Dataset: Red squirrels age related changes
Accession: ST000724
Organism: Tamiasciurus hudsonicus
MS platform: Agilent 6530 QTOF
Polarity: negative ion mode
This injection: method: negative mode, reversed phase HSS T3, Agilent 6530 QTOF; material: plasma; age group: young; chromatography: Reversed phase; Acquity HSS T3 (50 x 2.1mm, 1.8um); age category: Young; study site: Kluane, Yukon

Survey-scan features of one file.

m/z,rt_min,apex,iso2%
568.362,22.61,5.8e4,7
558.333,22.61,9.1e3,40
876.556,22.61,6.0e3,-
636.354,22.61,4.6e3,-
708.415,22.62,4.2e3,-
726.455,22.63,1.8e4,-
722.424,22.63,1.1e4,22
694.425,22.63,9.4e3,-
716.420,22.63,7.2e3,-
426.171,22.63,5.6e3,-
728.437,22.63,5.0e3,-
696.412,22.63,4.0e3,-
253.217,22.63,3.9e4,-
599.507,22.63,6.0e3,18
904.520,22.63,3.9e3,-
622.377,22.64,8.3e3,-
552.367,22.64,7.9e3,-
690.420,22.64,7.4e3,-
585.492,22.64,4.0e3,-
692.416,22.65,1.4e4,-
636.387,22.66,4.9e4,10
672.368,22.66,7.0e3,46
369.241,22.66,5.6e3,-
417.300,22.67,1.2e4,9
401.291,22.68,7.0e3,-
301.218,22.68,6.5e3,-
752.469,22.68,5.3e3,-
684.408,22.68,8.4e3,-
393.289,22.68,5.5e3,-
568.364,22.69,3.8e5,6
558.334,22.69,4.0e4,37
217.952,22.69,4.4e3,-
377.273,22.70,5.6e4,10
480.310,22.70,3.5e4,5
508.342,22.70,4.3e3,-
698.425,22.71,3.4e4,10
241.217,22.71,2.1e4,-
414.172,22.71,8.5e3,-
587.508,22.71,7.5e3,-
309.205,22.71,6.7e3,-
610.383,22.71,6.2e3,-
573.492,22.71,5.1e3,23
370.147,22.71,4.5e3,-
852.562,22.72,2.9e4,16
666.399,22.72,9.9e3,12
688.397,22.72,5.3e3,46
327.234,22.73,1.9e4,-
842.527,22.73,5.6e3,57
868.549,22.73,4.4e3,-
920.546,22.73,3.8e3,-
754.451,22.73,1.3e4,-
303.233,22.74,6.0e4,3
371.221,22.74,6.4e3,-
802.594,22.74,4.2e3,-
710.423,22.74,3.9e3,-
605.455,22.75,5.1e3,-
279.234,22.76,7.5e5,2
347.221,22.76,6.9e4,3
581.457,22.76,4.7e4,-
311.169,22.76,3.7e4,-
642.397,22.76,2.9e4,18
379.159,22.76,2.8e4,10
625.524,22.76,2.6e4,14
611.509,22.76,2.6e4,17
315.210,22.76,2.4e4,30
398.133,22.76,2.0e4,38
686.422,22.76,2.0e4,19
895.633,22.76,1.5e4,58
337.191,22.76,1.5e4,-
649.444,22.76,1.2e4,-
325.239,22.76,1.1e4,-
415.208,22.76,9.3e3,-
661.399,22.76,8.1e3,57
920.646,22.76,5.8e3,-
559.474,22.76,5.1e3,-
700.402,22.76,4.8e3,-
134.891,22.76,3.9e3,-
878.578,22.77,1.2e4,19
694.428,22.78,5.6e3,24
466.168,22.78,3.9e3,-
427.164,22.79,7.1e3,-
408.161,22.79,5.1e3,-
452.188,22.80,1.4e4,17
829.656,22.81,9.8e3,52
267.233,22.81,5.9e3,-
876.556,22.81,5.1e3,-
379.271,22.82,6.1e3,-
708.426,22.82,5.4e3,-
740.474,22.83,5.5e3,-
693.448,22.83,4.9e3,-
932.550,22.83,4.9e3,-
369.242,22.83,5.1e3,-
950.562,22.83,4.8e3,52
391.289,22.84,7.5e4,7
217.952,22.84,5.7e3,-
848.528,22.84,4.5e3,-
866.568,22.85,6.7e3,-
934.563,22.85,5.2e3,-
718.432,22.85,5.0e3,-
890.542,22.85,4.5e3,-
582.377,22.85,3.9e3,-
872.532,22.86,4.0e3,-
754.488,22.87,7.9e3,20
587.509,22.88,1.7e4,21
255.234,22.88,5.5e5,2
323.221,22.88,8.2e4,-
533.456,22.88,5.1e4,7
601.522,22.88,4.8e4,12
638.423,22.88,3.6e4,17
594.397,22.88,3.4e4,17
301.238,22.88,3.0e4,-
381.260,22.88,2.7e4,39
374.132,22.88,2.7e4,36
355.159,22.88,2.5e4,-
313.191,22.88,1.9e4,30
428.188,22.88,1.6e4,-
305.249,22.88,1.4e4,-
823.634,22.88,1.3e4,52
391.208,22.88,1.2e4,-
511.473,22.88,1.0e4,-
356.162,22.88,9.9e3,15
291.210,22.88,9.5e3,-
613.399,22.88,9.4e3,44
652.403,22.88,7.6e3,23
848.656,22.88,7.6e3,28
811.678,22.88,6.4e3,-
418.159,22.88,5.4e3,42
722.452,22.88,5.1e3,35
442.167,22.88,4.7e3,-
669.429,22.88,4.5e3,-
385.192,22.88,3.9e3,-
479.375,22.89,1.9e4,-
515.351,22.89,1.1e4,35
329.249,22.89,1.1e4,-
483.295,22.89,4.7e3,-
437.327,22.91,4.3e3,-
403.165,22.92,7.3e3,46
896.586,22.92,6.8e3,-
384.162,22.92,5.6e3,-
880.593,22.93,4.1e4,17
870.562,22.93,8.7e3,-
872.546,22.93,7.6e3,59
948.579,22.93,6.0e3,-
597.359,22.93,5.9e3,-
487.300,22.93,5.6e3,11
858.544,22.93,6.8e3,-
664.436,22.94,6.0e3,-
522.286,22.96,1.4e4,-
665.431,22.96,8.3e3,49
281.249,22.97,7.2e5,2
349.236,22.97,7.2e4,-
585.487,22.97,5.0e4,8
627.539,22.97,3.7e4,16
646.427,22.97,3.4e4,19
381.174,22.97,3.2e4,9
690.454,22.97,2.9e4,18
317.225,22.97,2.5e4,33
400.148,22.97,2.4e4,40
327.254,22.97,1.8e4,-
901.679,22.97,1.7e4,56
339.207,22.97,1.6e4,32
653.473,22.97,1.3e4,-
417.223,22.97,9.5e3,-
563.504,22.97,8.8e3,-
889.722,22.97,6.0e3,-
926.702,22.97,5.9e3,31
704.433,22.97,5.2e3,28
748.456,22.97,4.0e3,51
444.173,22.97,3.8e3,-
662.425,22.97,3.8e3,-
659.550,22.98,1.9e4,44
669.579,22.98,5.2e3,-
411.203,22.98,4.0e3,-
755.523,22.98,4.2e3,25
850.544,22.99,1.2e4,-
429.181,23.00,8.1e3,46
410.177,23.00,5.4e3,-
419.151,23.00,4.8e3,-
856.533,23.00,4.4e3,-
454.203,23.01,1.6e4,-
468.182,23.01,4.2e3,-
393.290,23.02,5.1e3,-
876.560,23.03,1.0e4,-
834.551,23.05,5.6e4,15
269.249,23.05,1.8e4,-
442.202,23.05,1.2e4,-
824.519,23.05,9.8e3,52
902.556,23.05,9.7e3,-
615.537,23.05,4.2e3,20
417.181,23.05,4.1e3,-
307.264,23.08,1.3e4,-
894.602,23.08,5.4e3,25
480.218,23.08,4.3e3,-
822.507,23.09,7.2e3,-
832.535,23.10,4.3e4,-
918.563,23.10,6.2e3,-
860.565,23.11,2.7e4,-
217.952,23.11,1.4e4,-
900.552,23.11,1.1e4,-
928.554,23.11,3.8e3,-
163.898,23.13,4.5e3,-
926.540,23.14,4.2e3,-
858.550,23.15,2.8e4,-
848.539,23.15,5.5e3,-
129.936,23.15,3.9e3,-
173.958,23.18,4.0e3,-
173.926,23.18,4.9e3,-
878.576,23.21,1.6e4,17
402.164,23.23,1.9e4,36
341.224,23.23,9.9e3,28
319.241,23.23,6.6e3,-
932.750,23.23,5.0e3,36
134.892,23.23,4.9e3,-
283.265,23.24,2.8e5,2
351.252,23.24,4.1e4,4
383.190,23.24,3.9e4,10
694.485,23.24,3.1e4,17
650.459,23.24,2.6e4,18
589.518,23.24,2.5e4,10
907.727,23.24,1.2e4,55
329.270,23.24,1.2e4,-
669.460,23.24,7.6e3,45
419.239,23.24,7.2e3,-
657.505,23.24,6.6e3,-
708.464,23.24,4.8e3,24
824.521,23.25,6.3e3,-
834.550,23.26,2.9e4,17
412.193,23.27,7.1e3,-
902.548,23.27,5.2e3,26
456.219,23.28,2.4e4,11
818.555,23.28,2.1e4,13
431.195,23.28,1.0e4,43
470.199,23.28,5.6e3,-
808.526,23.28,4.5e3,42
832.535,23.28,5.9e3,-
309.280,23.32,1.6e4,-
482.235,23.32,7.7e3,24
862.581,23.33,5.2e4,14
852.550,23.33,9.4e3,49
930.567,23.33,7.7e3,19
844.570,23.34,1.0e4,-
860.567,23.38,4.6e4,-
850.539,23.38,8.5e3,-
928.554,23.38,6.5e3,-
900.559,23.38,4.3e3,-
836.562,23.39,4.6e3,-
848.564,23.39,4.4e3,-
816.541,23.42,2.5e4,-
806.512,23.42,4.7e3,-
884.539,23.42,4.6e3,-
842.556,23.49,1.3e4,-
852.554,23.55,1.1e4,50
862.582,23.56,7.1e4,14
930.568,23.56,1.2e4,19
998.554,23.57,4.9e3,-
846.588,23.60,2.6e4,14
836.558,23.60,4.9e3,50
914.575,23.60,4.8e3,20
860.566,23.63,6.3e3,-
422.230,23.63,6.3e3,-
818.556,23.63,5.6e3,20
887.568,23.64,5.5e3,-
421.227,23.66,2.6e4,-
311.295,23.67,1.9e4,-
484.250,23.67,8.8e3,10
459.226,23.67,4.0e3,47
745.550,23.77,4.0e3,17
844.571,23.78,2.7e4,-
834.542,23.78,5.0e3,-
912.560,23.79,4.8e3,-
733.551,23.87,5.6e3,15
293.179,23.88,1.1e4,-
446.376,23.89,6.6e3,-
305.179,23.93,1.0e4,-
581.366,23.93,7.2e4,40
163.899,23.93,5.9e3,-
591.394,23.93,5.9e3,12
119.908,23.93,4.5e3,-
846.586,24.05,4.2e3,-
192.928,24.08,4.2e3,-
800.546,24.08,4.2e3,25
163.900,24.09,4.1e3,-
747.567,24.10,6.4e4,12
815.554,24.10,1.3e4,15
737.538,24.10,1.2e4,44
883.541,24.10,5.2e3,-
805.526,24.10,3.9e3,-
850.560,24.18,4.4e3,22
788.545,24.19,7.2e3,24
491.360,24.20,5.9e3,-
339.327,24.21,1.6e4,3
512.282,24.21,8.7e3,14
826.562,24.22,4.2e4,14
894.549,24.22,9.4e3,17
788.976,24.22,8.5e3,-
816.534,24.22,7.1e3,42
800.545,24.22,4.1e3,-
962.536,24.22,3.9e3,24
773.581,24.24,4.1e3,18
163.897,24.26,3.9e3,-
776.545,24.30,5.1e3,-
136.894,24.30,4.9e3,-
749.581,24.33,5.6e3,-
850.562,24.35,4.0e3,-
477.305,24.37,1.4e4,11
962.535,24.41,4.8e3,-
826.561,24.42,5.7e4,13
894.548,24.42,1.2e4,18
816.533,24.42,8.4e3,42
173.959,24.43,6.8e3,-
802.562,24.47,2.2e5,13
792.532,24.48,2.2e4,43
714.509,24.48,5.6e3,14
870.548,24.48,2.5e4,-
173.926,24.48,8.8e3,-
582.510,24.48,4.0e3,8
938.535,24.51,7.4e3,20
860.520,24.51,5.4e3,-
217.952,24.53,2.2e4,-
362.946,24.55,6.4e3,14
852.576,24.56,1.6e4,16
920.561,24.56,4.2e3,-
231.931,24.57,4.2e3,-
790.560,24.58,4.2e3,-
964.550,24.60,7.5e3,20
129.936,24.60,7.2e3,-
828.578,24.61,1.3e5,14
896.564,24.61,2.3e4,16
818.548,24.62,1.5e4,48
740.524,24.62,6.6e3,-
775.598,24.67,1.0e4,17
100.934,24.73,5.4e4,-
325.184,24.73,2.7e4,7
514.276,24.73,2.2e4,13
485.273,24.73,9.5e3,-
556.219,24.73,9.3e3,68
486.278,24.73,7.1e3,-
887.559,24.73,4.5e3,-
533.290,24.73,4.3e3,17
128.949,24.73,3.9e3,-
130.944,24.74,7.3e4,-
134.894,24.74,1.1e4,42
504.248,24.74,9.3e3,45
131.944,24.74,8.7e3,-
546.192,24.74,5.5e3,99
778.561,24.76,7.9e3,16
884.565,24.79,5.3e3,-
816.578,24.80,1.8e4,20
465.305,24.84,2.3e4,11
941.554,24.89,3.8e3,-
872.564,24.90,2.5e4,15
804.578,24.91,1.4e5,12
794.548,24.92,1.7e4,47
940.551,24.94,7.4e3,-
862.541,24.94,6.0e3,42
540.313,24.94,4.3e3,12
173.958,24.94,6.7e3,-
367.358,24.94,6.6e3,-
217.952,24.96,2.0e4,-
362.946,24.97,5.6e3,-
465.304,25.01,1.8e4,11
136.894,25.01,4.0e3,52
231.931,25.04,4.0e3,-
844.562,25.09,6.5e3,50
854.592,25.10,5.3e4,15
922.579,25.10,1.1e4,15
766.539,25.14,4.8e3,14
173.930,25.14,1.2e4,-
830.594,25.16,1.9e5,14
742.540,25.16,2.2e4,13
820.564,25.17,1.9e4,43
129.936,25.18,9.7e3,-
898.580,25.19,2.3e4,16
173.958,25.19,6.9e3,-
966.566,25.21,6.9e3,21
888.555,25.21,5.8e3,44
818.592,25.30,8.3e3,-
465.305,25.37,1.5e4,10
790.596,25.42,4.2e3,20
856.608,25.45,9.2e3,27
173.930,25.60,5.3e3,-
968.582,25.74,5.8e3,-
890.566,25.74,4.9e3,45
832.608,25.75,6.3e4,14
900.595,25.75,1.5e4,17
822.578,25.75,1.1e4,41
102.938,25.92,3.9e3,-
339.200,25.96,1.0e4,-
465.305,26.03,8.0e3,-
173.928,26.28,4.4e3,-
857.676,26.64,4.4e3,25
173.928,26.67,4.6e3,-
860.538,27.63,7.5e3,-
859.535,27.68,1.5e4,-
475.290,27.79,9.7e3,-
473.284,27.87,1.7e5,-
173.928,29.01,4.3e3,-
173.928,29.43,4.1e3,-
